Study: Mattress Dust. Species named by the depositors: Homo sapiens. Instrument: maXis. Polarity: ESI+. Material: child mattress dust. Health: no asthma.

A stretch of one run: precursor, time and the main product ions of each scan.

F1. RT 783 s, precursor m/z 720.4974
moz: [117.0896,227.2023,720.4993]
h: [4.5,11.3,100.0]

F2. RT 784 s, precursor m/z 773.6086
moz: [742.5155,771.5939,773.6079]
h: [5.4,60.4,100.0]

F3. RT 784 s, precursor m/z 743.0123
moz: [741.5042,743.0160]
h: [5.5,100.0]

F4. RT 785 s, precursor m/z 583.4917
moz: [581.4161,581.4751,581.9122,583.4915]
h: [1.5,27.6,1.5,100.0]

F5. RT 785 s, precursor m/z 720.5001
moz: [227.2004,255.2334,283.2650,699.4091,720.5005]
h: [24.9,10.7,5.4,4.8,100.0]

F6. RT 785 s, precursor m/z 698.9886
moz: [696.4944,698.9890]
h: [4.3,100.0]

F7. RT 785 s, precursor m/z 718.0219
moz: [133.0876,227.2002,255.2340]
h: [72.0,76.4,100.0]

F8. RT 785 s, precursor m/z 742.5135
moz: [741.5847,742.5123]
h: [9.7,100.0]

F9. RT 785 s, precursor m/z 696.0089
moz: [695.5195,695.9918]
h: [100.0,75.0]

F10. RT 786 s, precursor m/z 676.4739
moz: [227.2002,255.2310,311.2996,676.4741]
h: [8.6,3.9,4.9,100.0]

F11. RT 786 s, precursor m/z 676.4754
moz: [127.1494,227.1994,255.2323,283.2603,313.3118,676.4758]
h: [3.4,5.8,3.3,2.9,2.7,100.0]

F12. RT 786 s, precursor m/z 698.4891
moz: [655.3837,698.4875]
h: [4.8,100.0]

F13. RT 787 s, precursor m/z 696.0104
moz: [144.0805,696.0020]
h: [96.6,100.0]

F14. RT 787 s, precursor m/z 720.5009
moz: [227.2023,228.2048,255.2323,283.2641,311.2955,312.2951,720.5012]
h: [44.0,5.7,11.7,8.0,47.7,9.7,100.0]

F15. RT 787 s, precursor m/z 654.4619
moz: [651.5071,652.5193,654.4620]
h: [5.6,3.9,100.0]

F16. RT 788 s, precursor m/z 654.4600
moz: [393.2101,625.3799,651.5017,652.6282,654.4594]
h: [2.6,3.4,6.3,3.0,100.0]

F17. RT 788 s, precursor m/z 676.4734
moz: [227.2011,255.2269,283.2658,669.4062,673.5012,676.4725]
h: [10.8,4.1,2.6,3.0,2.9,100.0]

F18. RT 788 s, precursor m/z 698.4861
moz: [695.5152,695.5719,695.9951,698.4852]
h: [5.1,4.4,3.5,100.0]

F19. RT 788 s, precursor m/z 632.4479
moz: [283.2607,407.2255,632.4478]
h: [5.6,3.5,100.0]

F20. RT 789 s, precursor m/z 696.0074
moz: [177.1125,283.2628,696.0100]
h: [75.6,70.4,100.0]

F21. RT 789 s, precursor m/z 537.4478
moz: [298.3472,537.4470]
h: [1.3,100.0]

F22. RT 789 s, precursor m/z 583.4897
moz: [581.4053,581.4723,583.4890]
h: [3.2,6.9,100.0]

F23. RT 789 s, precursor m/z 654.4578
moz: [651.4965,651.9912,652.4521,652.5143,652.6284,654.4574]
h: [4.0,3.2,3.6,3.2,2.7,100.0]

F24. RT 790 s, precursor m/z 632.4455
moz: [227.1999,311.2957,349.1867,632.4433]
h: [5.9,2.9,4.0,100.0]

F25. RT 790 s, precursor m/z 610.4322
moz: [607.4880,608.4888,610.4321]
h: [27.0,27.0,100.0]

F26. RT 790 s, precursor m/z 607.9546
moz: [313.3105]
h: [100.0]

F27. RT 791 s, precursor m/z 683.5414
moz: [227.2036,683.5413]
h: [0.8,100.0]

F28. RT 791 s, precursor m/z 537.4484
moz: [536.6132,537.4479,537.6130]
h: [15.3,100.0,7.4]

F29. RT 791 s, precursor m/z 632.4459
moz: [227.1990,241.2151,255.2299,311.2907,632.4459]
h: [7.2,4.1,4.9,3.3,100.0]

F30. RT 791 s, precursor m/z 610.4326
moz: [607.4874,608.4867,610.4328]
h: [9.2,8.5,100.0]

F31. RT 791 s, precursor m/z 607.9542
moz: [429.2892,537.3234,595.3635]
h: [87.2,100.0,94.0]

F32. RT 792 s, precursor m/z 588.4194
moz: [588.4196]
h: [100.0]

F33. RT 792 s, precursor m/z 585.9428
moz: [313.3063,583.4894]
h: [29.2,100.0]

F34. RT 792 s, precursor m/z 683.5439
moz: [227.2002,312.2974,680.5594,681.5261,683.5436]
h: [0.9,0.7,0.7,0.6,100.0]

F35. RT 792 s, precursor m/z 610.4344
moz: [283.2686,305.1614,607.4982,608.4868,610.4330]
h: [4.2,3.6,6.2,4.3,100.0]

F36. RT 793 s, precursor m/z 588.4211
moz: [585.4919,588.4214]
h: [4.2,100.0]

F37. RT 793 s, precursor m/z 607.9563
moz: [117.0928,595.3691]
h: [97.4,100.0]

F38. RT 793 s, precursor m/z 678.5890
moz: [157.1582,227.2006,228.2039,255.2330,283.2641,311.2948,312.2973,313.3039,676.4712,676.9734,678.5806]
h: [5.5,47.5,5.4,19.3,11.6,100.0,22.4,4.0,74.2,42.6,11.0]

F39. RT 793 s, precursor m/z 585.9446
moz: [197.2253,583.4923]
h: [47.9,100.0]

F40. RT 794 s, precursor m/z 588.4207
moz: [588.4210,588.9203]
h: [100.0,74.4]
